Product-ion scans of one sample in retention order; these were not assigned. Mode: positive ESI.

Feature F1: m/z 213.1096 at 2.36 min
M/Z          Rel. Int.
77.0346      56
81.0680      56
84.9598      259
95.0479      101
97.0761      66
102.9698     49
105.0330     999
105.0697     56
106.0370     69
107.0474     99
124.9741     45
133.9779     138
137.0592     45
142.9835     255
149.0601     365
150.0581     56
153.0229     57
167.0699     225
168.0815     72
170.0965     45
172.9665     52
177.1401     60

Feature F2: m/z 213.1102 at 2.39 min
M/Z          Rel. Int.
77.0386      99
79.0546      55
84.9600      361
95.0483      141
97.0728      69
105.0329     999
106.0381     91
107.0493     125
115.0515     50
124.9739     59
133.9787     78
135.0815     93
142.9841     226
147.0421     53
149.0590     425
154.0665     124
167.0704     352
168.0802     154
170.0936     49
174.9872     75
193.1339     73
211.1438     59

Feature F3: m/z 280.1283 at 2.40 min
M/Z          Rel. Int.
98.9756      660
110.9750     509
116.9855     327
119.0605     292
125.0592     349
128.9860     342
143.0009     310
146.9967     340
149.0703     672
153.0550     936
154.0618     612
158.9977     316
161.0119     268
165.0657     694
167.0709     319
169.0494     618
170.0573     428
183.0661     250
185.0809     999
247.0119     235
259.0482     314
280.1300     336

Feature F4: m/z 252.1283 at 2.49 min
M/Z          Rel. Int.
105.0401     50
107.0507     82
108.0668     50
121.0792     45
131.0018     52
149.0983     45
153.0566     46
174.9849     64
177.0549     57
181.0448     58
182.0573     49
191.1544     359
198.9304     58
207.1499     45
216.9405     121
219.1478     321
234.1465     60
234.9515     999
235.9518     82
236.9524     54
237.1575     350
252.1283     375

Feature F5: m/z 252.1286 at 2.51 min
M/Z          Rel. Int.
97.9670      50
100.0743     54
105.0330     69
108.0671     109
120.0811     56
147.0783     60
149.0556     51
167.0676     59
174.9867     103
187.0299     58
191.1531     211
198.9311     111
215.0247     56
216.9420     171
219.1496     327
234.1485     101
234.9511     999
235.9484     89
237.1613     263
242.0434     61
250.1506     50
252.1258     261

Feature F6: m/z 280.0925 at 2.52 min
M/Z          Rel. Int.
92.0491      370
93.0532      40
95.0598      40
108.0438     610
109.0469     56
110.0593     60
122.0710     91
123.0781     43
124.0864     999
125.0682     42
125.0892     92
153.0549     59
156.0112     468
157.0138     51
169.0497     45
185.0810     59
186.0336     135
204.0435     619
205.0446     53
213.1136     198
214.1159     40
265.1550     92

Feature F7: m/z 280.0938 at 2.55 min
M/Z          Rel. Int.
92.0491      370
93.0542      41
95.0599      50
107.0594     23
108.0440     620
109.0473     45
110.0599     66
120.0550     23
122.0707     92
123.0782     42
124.0866     999
125.0714     52
125.0896     83
156.0112     433
157.0140     47
186.0330     117
204.0435     559
205.0457     61
213.1138     196
214.1162     29
265.1541     53
280.0938     24

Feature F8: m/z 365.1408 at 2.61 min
M/Z          Rel. Int.
105.0330     20
180.0443     23
198.0573     22
207.0539     23
217.0766     26
261.0664     45
289.0987     21
305.1578     319
306.1623     41
317.0366     24
335.0467     65
347.1657     93
353.0600     62
363.1626     999
365.1377     216

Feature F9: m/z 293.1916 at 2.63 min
M/Z          Rel. Int.
81.0701      122
84.0801      95
95.0858      60
99.0429      66
101.0226     84
102.0909     800
123.1162     502
128.1066     95
139.0390     47
145.0493     630
146.0562     45
184.1678     47
193.1397     103
197.0125     95
199.0673     49
202.1069     999
203.1112     75
215.0216     133
217.0739     46
228.1215     48
241.0370     45
291.1294     57

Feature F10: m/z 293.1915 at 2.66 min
M/Z          Rel. Int.
81.0692      214
84.0795      141
95.0854      100
99.0444      107
101.0218     101
102.0905     830
107.0484     69
123.1166     420
128.1075     97
145.0495     740
177.0205     148
191.0805     81
193.1390     66
195.0326     167
197.0140     77
202.1073     999
203.1094     108
215.0226     106
217.0748     98
228.1230     93
267.0541     103
291.1330     75

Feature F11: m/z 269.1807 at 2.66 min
M/Z          Rel. Int.
96.0678      95
105.0699     52
107.0859     46
109.0744     38
109.0997     45
133.1001     70
147.1176     49
149.0947     43
153.1021     43
177.0432     44
179.1057     50
179.1534     81
195.0550     51
207.1469     247
217.0743     54
223.1797     89
233.1616     66
249.1529     48
251.1751     999
252.1780     139
267.1208     62
267.1562     99

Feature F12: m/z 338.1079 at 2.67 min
M/Z          Rel. Int.
97.0653      185
105.0325     191
123.0777     187
141.0650     394
177.0186     276
181.0549     199
191.0715     211
195.0314     219
215.0211     310
216.1110     178
217.0358     178
217.0718     279
234.1212     634
235.0493     215
243.0525     191
261.0634     358
267.0558     184
294.9168     369
312.9282     363
321.1758     315
336.1813     267
338.1082     999

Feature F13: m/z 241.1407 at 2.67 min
M/Z          Rel. Int.
95.0525      49
105.0331     170
107.0854     73
111.0312     89
112.9899     49
125.0707     69
126.0542     999
127.0594     80
128.9863     63
133.0975     56
163.0737     53
171.0345     54
177.0225     96
181.0532     77
189.0405     92
195.0327     71
197.0489     50
199.0671     62
207.0506     86
215.0558     49
217.0742     125
241.1415     263

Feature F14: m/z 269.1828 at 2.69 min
M/Z          Rel. Int.
96.0671      89
105.0695     35
109.0746     39
133.1004     31
145.0488     34
159.0320     39
177.0428     49
179.1537     62
195.0344     39
195.0538     41
202.1070     34
207.1492     210
223.1791     53
225.1606     46
233.1642     44
249.1569     52
251.1373     34
251.1753     716
252.1776     93
267.1208     43
267.1597     80
269.1859     999

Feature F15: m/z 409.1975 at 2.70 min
M/Z          Rel. Int.
195.0316     22
203.0528     15
229.1195     17
233.0748     21
235.1046     19
267.0582     14
343.1403     25
347.1704     22
361.1518     15
391.1941     722
392.1953     120
393.1973     18
407.1904     208
409.1983     999

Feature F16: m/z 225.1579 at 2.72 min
M/Z          Rel. Int.
95.0599      88
96.0678      231
109.0755     132
110.0830     38
123.0898     28
136.0983     24
165.1383     28
174.9849     48
177.0221     40
179.1540     370
180.1569     24
184.9682     26
195.0323     40
207.1492     999
208.1521     105
225.1598     291

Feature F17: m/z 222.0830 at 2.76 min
M/Z          Rel. Int.
95.0602      76
96.0679      191
106.0639     27
107.0719     20
109.0752     143
110.0826     21
121.0757     27
123.0919     52
156.9719     20
159.0113     24
165.1393     23
174.9849     37
176.9845     30
177.0232     67
179.1543     280
195.0331     68
204.1367     43
207.1488     999
208.1501     28

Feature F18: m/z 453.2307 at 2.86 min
M/Z          Rel. Int.
149.0595     22
181.0469     15
225.1100     16
267.1581     15
305.0881     16
307.1288     19
399.0477     19
435.2206     741
436.2247     178
437.2231     33
451.2156     102
453.2313     999

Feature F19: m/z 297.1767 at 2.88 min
M/Z          Rel. Int.
96.0676      35
109.0743     34
123.0902     82
136.0756     48
151.1217     54
168.0892     38
179.1174     71
181.0499     110
181.0998     41
193.0456     49
197.0121     50
205.0174     41
207.1475     77
215.0215     74
223.0278     72
237.0331     60
241.0382     92
251.1762     130
279.1707     999
280.1738     125
281.1832     50
297.1789     908

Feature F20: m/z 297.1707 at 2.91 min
M/Z          Rel. Int.
111.0549     38
149.0603     39
157.0586     38
179.1177     82
181.0499     134
193.0418     56
197.0130     54
205.0176     55
207.1501     39
209.0372     47
215.0213     65
223.0273     101
233.1645     52
237.0312     78
241.0376     143
251.1770     67
261.1597     149
279.1692     476
280.1700     47
281.1866     42
295.1505     57
297.1700     999

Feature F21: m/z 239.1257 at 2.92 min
M/Z          Rel. Int.
91.0549      38
93.0684      42
105.0350     145
107.0488     41
107.0854     38
109.0524     60
109.0750     77
110.0841     132
121.0657     39
123.0907     83
124.0989     42
131.0491     35
139.1227     93
149.0614     36
163.0766     41
192.1381     46
193.1696     140
220.1331     158
221.1648     999
222.1662     58
223.0280     70
239.1233     134

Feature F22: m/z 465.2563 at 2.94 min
M/Z          Rel. Int.
70.0658      180
138.0663     90
156.0478     768
171.1137     132
173.0737     446
173.1273     95
181.0970     190
187.1216     199
199.1075     211
201.0701     161
215.1179     999
216.1212     198
243.1131     261
257.1400     362
260.1397     639
261.1441     84
280.1657     91
283.1514     98
285.1336     143
298.1239     124
298.1788     130
302.1613     372

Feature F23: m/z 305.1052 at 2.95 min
M/Z          Rel. Int.
105.0321     134
137.0598     198
149.0629     121
162.0536     119
175.0300     121
185.0479     153
203.0596     150
213.0427     410
215.0823     246
229.0964     473
231.0536     999
235.0479     129
243.1129     136
245.0735     121
249.0633     523
253.0574     115
257.0788     120
257.1049     208
287.1006     288
288.1113     219
289.1453     117
303.1322     554

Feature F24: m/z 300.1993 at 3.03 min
M/Z          Rel. Int.
102.0916     39
110.0608     27
119.0590     104
123.1176     36
137.0569     52
138.0540     135
147.0541     30
148.0623     108
149.0708     999
150.0730     59
152.0706     159
153.0779     347
165.0657     231
202.1073     48
213.0439     37
231.0520     92
238.1805     140
249.0647     61
256.1895     147
263.0519     34
281.0639     37
298.1716     60

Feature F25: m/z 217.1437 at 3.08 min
M/Z          Rel. Int.
84.9586      158
95.0497      173
105.0336     480
105.0695     245
111.0441     199
115.0072     197
123.0131     162
131.0007     237
144.0557     161
147.0336     191
149.0135     283
151.0412     240
155.0706     246
175.0296     179
179.0032     242
181.0542     375
187.0633     303
197.0119     603
199.0663     999
203.0605     179
215.0244     489
215.0514     167

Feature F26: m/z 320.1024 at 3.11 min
M/Z          Rel. Int.
98.9751      270
102.0922     124
116.9848     211
122.0602     122
124.0752     110
130.0674     128
132.0807     252
133.0645     130
136.0754     480
137.0510     113
144.0775     166
159.0905     431
164.0703     999
167.0695     179
181.0501     273
182.0806     139
187.0719     134
188.0706     135
249.1149     185
287.0432     131
305.1885     178
318.1870     130

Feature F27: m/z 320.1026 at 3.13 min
M/Z          Rel. Int.
98.9745      356
124.0758     369
131.0830     161
132.0801     246
136.0759     472
137.0594     139
145.0517     144
149.0597     141
150.0911     150
158.9960     166
159.0907     628
160.0974     146
164.0709     999
167.0698     335
170.0606     146
181.0494     404
182.0794     146
189.0929     153
249.1132     165
265.1540     141
304.1907     155
305.1867     134

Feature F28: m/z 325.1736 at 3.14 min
M/Z          Rel. Int.
83.0852      28
124.0754     87
126.0913     50
136.0751     420
137.0771     22
164.0706     999
165.0738     75
181.0510     42
182.0810     176
215.0212     25
305.1357     35
305.1863     29
323.1482     133
323.1949     72

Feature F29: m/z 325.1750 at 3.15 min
M/Z          Rel. Int.
124.0755     93
126.0911     44
136.0755     391
137.0783     38
164.0707     999
165.0738     79
181.0500     26
182.0814     146
323.1472     74
323.1950     28

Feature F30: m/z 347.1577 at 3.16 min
M/Z          Rel. Int.
93.0326      90
99.0442      101
123.0428     74
123.1156     72
125.0559     78
137.0595     73
143.0945     77
151.0419     98
153.0543     176
164.0737     86
181.0493     77
202.1080     249
204.0626     639
205.0687     85
215.0261     86
216.1238     150
238.0403     93
256.0463     138
257.0682     75
345.1429     305
345.1925     118
347.1586     999

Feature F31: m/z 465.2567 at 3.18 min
M/Z          Rel. Int.
70.0653      146
156.0477     746
157.0508     80
171.1131     113
173.0743     309
173.1284     88
181.0976     162
187.1227     204
199.1079     117
201.0688     177
201.1239     86
215.1179     999
216.1206     185
243.1127     242
257.1400     271
260.1390     504
261.1421     94
267.1567     142
280.1653     102
285.1341     79
298.1767     115
302.1617     296

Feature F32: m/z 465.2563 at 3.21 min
M/Z          Rel. Int.
70.0654      161
110.0709     78
156.0480     698
171.1124     102
173.0743     285
173.1284     72
181.0973     158
187.1231     194
199.1077     143
201.0689     185
215.1179     999
216.1216     161
243.1132     230
257.1402     292
260.1398     467
261.1427     70
267.1578     80
280.1655     91
285.1351     72
298.1222     70
298.1768     101
302.1615     247

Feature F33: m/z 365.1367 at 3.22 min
M/Z          Rel. Int.
123.0429     171
123.1168     126
137.0460     335
151.0401     145
167.0695     406
181.0520     104
189.0470     101
209.1142     103
243.0958     113
249.1135     107
251.0911     170
255.0882     172
297.1383     164
345.1869     133
347.1767     114
349.1644     126
349.2026     112
351.2137     110
363.1476     177
363.1831     384
363.2238     133
365.1377     999

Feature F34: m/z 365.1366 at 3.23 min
M/Z          Rel. Int.
107.0852     261
121.0673     176
125.0592     184
135.0804     223
137.0462     737
159.1169     208
167.0695     999
168.0752     217
175.0826     182
181.0493     224
197.0154     241
215.0226     222
249.1119     343
297.1408     226
345.1851     222
346.2006     177
347.1694     234
349.1696     235
349.1990     373
351.2179     231
363.1455     377
363.1811     475

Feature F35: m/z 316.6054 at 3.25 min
M/Z          Rel. Int.
98.9750      233
105.0333     425
110.9743     152
116.9855     87
128.9847     97
137.0589     66
146.9977     89
149.0592     999
150.0635     124
151.0408     137
159.0804     166
167.0704     327
177.0547     75
181.0489     126
187.0759     172
189.0899     73
204.0777     76
214.0148     84
219.1011     101
229.0388     65
232.0254     99
249.1127     346

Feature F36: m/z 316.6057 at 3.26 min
M/Z          Rel. Int.
98.9758      292
105.0331     424
110.9758     148
116.9853     118
128.9855     157
131.0851     77
134.9965     72
146.9967     97
149.0597     999
150.0626     104
151.0392     120
159.0813     193
167.0701     361
181.0501     154
181.0853     71
187.0752     194
189.0909     79
204.0787     75
209.0462     77
219.1013     105
232.0249     105
249.1120     337

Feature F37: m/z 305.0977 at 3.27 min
M/Z          Rel. Int.
73.0658      61
98.9748      81
105.0694     68
107.0849     91
110.9737     60
115.0753     176
119.0854     473
121.1005     160
133.1004     61
136.0760     159
159.1166     999
160.1204     138
161.1323     192
163.1112     128
164.0710     159
175.1482     83
181.0495     454
182.0516     148
203.1434     243
219.0182     73
221.1555     73
237.0286     113

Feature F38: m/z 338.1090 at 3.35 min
M/Z          Rel. Int.
83.0857      532
126.0914     636
136.0743     607
137.0569     627
143.0002     398
148.0746     421
151.0365     644
181.0497     538
196.0948     532
215.0211     607
247.0867     506
261.0984     406
265.1556     412
274.1786     564
294.9205     461
319.1570     515
319.1987     661
320.1870     764
336.1570     527
336.1849     501
336.2222     670
338.1093     999

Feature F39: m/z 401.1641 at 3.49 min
M/Z          Rel. Int.
167.0704     79
211.0941     999
212.0978     97
217.0857     50
229.0920     164
230.0941     40
231.0842     70
245.0699     113
247.1025     148
249.0921     201
263.0815     106
337.1592     151
338.1617     41
339.1748     73
355.1705     202
356.1756     41
357.1848     60
365.1536     60
373.1804     84
383.1647     398
384.1691     86
399.1901     74

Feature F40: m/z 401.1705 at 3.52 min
M/Z          Rel. Int.
167.0705     34
211.0942     999
212.0974     87
229.0925     155
230.0952     34
231.0840     80
245.0704     60
247.1026     138
249.0914     197
263.0805     60
337.1596     173
338.1611     38
339.1759     79
355.1700     160
356.1747     36
357.1856     67
365.1544     71
373.1816     89
381.1777     37
383.1654     430
384.1678     81
399.1909     76

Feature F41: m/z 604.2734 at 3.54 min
M/Z          Rel. Int.
227.0589     95
245.0700     332
246.0736     32
263.0805     785
264.0840     72
281.0912     49
307.1520     21
415.1652     999
416.1690     190
417.1694     47
433.1762     54

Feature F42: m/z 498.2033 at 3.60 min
M/Z          Rel. Int.
107.0487     999
108.0523     96
133.0649     218
147.0803     113
158.9972     108
161.0961     65
177.0070     96
185.0470     114
187.1118     275
188.1136     40
225.0423     56
259.0910     49
267.0547     34
268.0966     407
269.1003     42
281.1539     149
291.0919     125
309.1008     81
355.1209     103
417.1750     47
495.2596     48
498.2003     48

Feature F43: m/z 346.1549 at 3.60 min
M/Z          Rel. Int.
98.9748      192
105.0322     77
107.0489     999
108.0520     83
116.9862     127
133.0632     55
134.9957     55
147.0811     48
158.9969     334
163.0755     50
164.0431     47
177.0072     245
185.0467     171
187.0701     47
195.0168     48
207.0329     114
225.0443     230
259.0940     45
267.0924     60
268.0960     152
291.0905     216
309.1026     149

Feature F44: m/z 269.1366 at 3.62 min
M/Z          Rel. Int.
97.0648      106
99.0443      72
107.0486     194
123.0793     79
125.0601     200
135.0782     69
138.1141     68
141.0723     69
145.1007     71
147.0802     63
149.0962     109
169.0634     95
191.1056     135
197.0584     81
209.1164     114
249.1472     219
249.1961     341
250.1989     85
267.1221     105
267.1579     999
267.2078     261
269.1331     81

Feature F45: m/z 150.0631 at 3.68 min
M/Z          Rel. Int.
77.0386      222
95.0491      296
96.0529      23
105.0350     999
106.0381     77

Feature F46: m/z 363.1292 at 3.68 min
M/Z          Rel. Int.
98.9749      252
105.0337     320
107.0488     999
137.0578     417
149.0617     213
164.0772     210
178.9995     220
181.0473     336
197.0123     297
215.0242     705
220.1324     676
237.0934     198
247.0642     364
257.0756     259
258.0832     203
265.0768     656
267.0544     256
285.0682     331
289.0754     592
349.1998     369
361.1690     388
361.2100     213

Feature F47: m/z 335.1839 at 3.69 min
M/Z          Rel. Int.
105.0333     839
106.0369     71
149.0594     305
150.0623     85
160.9908     121
163.0284     219
179.0018     360
181.0422     137
197.0124     619
198.0169     81
207.0549     104
215.0232     999
216.0250     96
225.0632     93
230.0706     892
249.0428     74
267.0547     414
285.0662     534
286.0705     76
333.1673     92
333.2161     184
335.1833     510

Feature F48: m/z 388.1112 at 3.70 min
M/Z          Rel. Int.
105.0336     138
125.0595     52
145.0186     40
149.0599     48
153.0551     170
160.9920     46
163.0281     39
170.0573     49
171.0651     39
179.0029     138
181.0497     999
182.0530     121
185.0813     128
197.0122     250
215.0233     440
216.0257     36
247.0842     35
249.0449     43
267.0550     171
285.0657     245
286.0657     39
301.0599     44

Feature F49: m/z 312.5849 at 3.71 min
M/Z          Rel. Int.
105.0338     558
107.0485     48
107.0842     59
109.0650     49
125.0581     60
149.0596     999
153.0557     48
163.0278     47
178.9998     82
181.0496     383
182.0549     46
197.0122     175
199.0705     47
215.0238     202
223.0741     48
229.0758     74
230.0726     69
237.0944     81
247.0880     75
285.0652     61
293.0654     52
293.2229     105

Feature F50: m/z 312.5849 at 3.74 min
M/Z          Rel. Int.
93.0702      62
105.0337     457
105.0688     50
109.0645     52
149.0594     999
151.0401     243
152.0435     52
181.0499     158
181.1706     52
197.0134     54
199.0768     114
211.0732     123
215.0244     72
223.0764     110
225.0930     53
237.0922     99
247.0851     75
275.0518     50
279.1414     52
293.0630     95
293.2203     60
310.1706     64

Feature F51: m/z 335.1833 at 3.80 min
M/Z          Rel. Int.
105.0345     110
106.0375     35
133.0652     36
137.0597     33
149.0603     170
150.0628     70
176.0781     29
203.0608     47
209.0707     48
215.0232     42
221.0756     135
222.0818     37
235.0913     39
247.0862     53
251.1266     91
317.1763     71
318.2043     34
319.1548     42
319.1988     45
333.0642     44
333.1713     82
335.1841     999

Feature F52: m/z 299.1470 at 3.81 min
M/Z          Rel. Int.
95.0850      114
105.0332     121
105.0698     128
107.0486     367
132.0284     117
133.0647     276
145.0636     138
145.0999     131
147.0808     135
149.0603     209
174.9864     169
203.0594     177
209.0703     163
211.0650     196
217.0744     200
221.0691     272
229.0759     708
233.1647     129
247.0865     999
248.0897     136
293.1532     304
299.1456     156

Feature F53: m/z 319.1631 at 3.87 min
M/Z          Rel. Int.
106.0640     61
124.0747     73
134.0602     248
135.0676     61
136.0761     73
148.0757     999
149.0802     141
150.0913     47
166.0867     702
176.0717     154
177.0806     47
194.0816     767
195.0833     66
207.0336     100
225.0444     126
229.1335     46
233.0479     54
251.0597     254
259.1463     46
269.0702     363
270.0758     61
317.1373     47

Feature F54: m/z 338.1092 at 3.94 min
M/Z          Rel. Int.
105.0684     306
107.0498     363
107.0857     322
108.0835     252
121.0997     298
126.0924     282
145.1003     303
150.0912     638
163.0734     325
168.1029     379
191.0990     246
215.0250     425
225.0426     340
259.0853     565
270.0642     508
277.0968     553
305.0694     241
319.1977     249
323.0762     332
335.1839     371
336.1863     999
338.1090     817

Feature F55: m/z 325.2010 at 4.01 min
M/Z          Rel. Int.
93.0691      126
105.0698     350
107.0824     120
123.0811     187
125.0960     159
133.1022     141
135.0793     131
149.0993     118
177.1375     151
194.1183     134
209.1166     182
223.1422     124
263.2143     138
288.1957     227
289.2261     348
306.2076     567
307.0841     144
307.2384     762
308.2409     167
323.1840     667
323.2322     115
325.1995     999

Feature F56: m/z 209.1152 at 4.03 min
M/Z          Rel. Int.
83.0490      48
84.9605      67
95.0496      155
99.0449      46
105.0337     999
105.0691     72
119.0866     54
123.0422     48
128.0626     55
131.0869     47
133.0833     61
133.1015     47
135.0824     46
145.0167     58
149.0598     422
150.0564     48
151.0708     49
156.9738     102
174.9850     414
175.0315     52
184.9694     135
201.0425     50

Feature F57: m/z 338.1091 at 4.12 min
M/Z          Rel. Int.
81.0705      173
83.0851      652
105.0691     245
107.0493     337
126.0913     999
206.0495     236
224.0588     367
236.0613     262
242.0726     807
254.0717     642
272.0834     185
274.2173     253
290.2130     262
318.2057     531
320.1932     173
321.2510     174
323.1075     169
326.1593     373
335.1833     303
336.1850     804
336.2189     384
338.1077     455

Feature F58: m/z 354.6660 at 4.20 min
M/Z          Rel. Int.
95.0865      32
119.0846     31
121.0644     30
136.9225     110
145.1016     34
147.1170     27
154.9329     165
159.1188     32
161.1324     90
172.9437     173
190.9544     196
193.1007     32
195.9572     36
208.9655     67
213.9698     43
247.0871     54
255.2116     128
256.2164     30
308.2247     31
334.2104     26
351.2120     44
352.2196     999

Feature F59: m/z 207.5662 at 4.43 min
M/Z          Rel. Int.
77.0395      69
95.0499      65
105.0342     101
105.0442     113
105.0696     73
107.0493     999
108.0533     54
132.0559     56
133.0649     354
145.0643     176
149.0599     103
155.0613     64
156.9744     46
159.0811     59
164.0498     79
173.0552     60
174.9854     111
178.0480     81
187.0512     65
201.0291     64
203.0395     81
205.0190     74

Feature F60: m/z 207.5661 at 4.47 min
M/Z          Rel. Int.
79.0543      127
84.9604      74
95.0489      118
103.0532     90
105.0391     135
105.0690     126
107.0490     999
115.0549     109
131.0505     66
132.0571     68
133.0648     313
145.0661     239
149.0595     79
155.0609     86
156.9732     77
174.9859     148
178.0489     71
184.9724     71
187.0515     73
201.0221     80
201.0479     86
203.0421     77

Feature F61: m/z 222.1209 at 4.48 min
M/Z          Rel. Int.
79.0555      86
81.0699      115
93.0696      110
98.9736      111
107.0486     144
107.0841     115
112.9924     152
117.0695     162
119.0727     97
131.0013     396
132.0800     101
134.0970     999
146.0955     99
149.0123     353
155.0377     86
167.0227     159
174.9860     91
193.0404     102
199.0668     119
203.0605     126
213.0824     114
217.0718     86

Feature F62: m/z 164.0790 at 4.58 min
M/Z          Rel. Int.
77.0396      204
78.0420      36
84.9616      40
95.0499      309
105.0050     32
105.0342     999
106.0398     96

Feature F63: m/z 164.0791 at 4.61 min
M/Z          Rel. Int.
77.0396      223
84.9591      29
95.0491      327
105.0350     999
106.0384     130

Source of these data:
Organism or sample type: Homo sapiens
Instrument: impact
Run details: method: C18 reverse phase, positive ESI, Bruker Maxis Impact; clinical group: type 1 diabetes; extract: methanol-water (1:1); material: feces
Project: SEED Grants - - Fecal
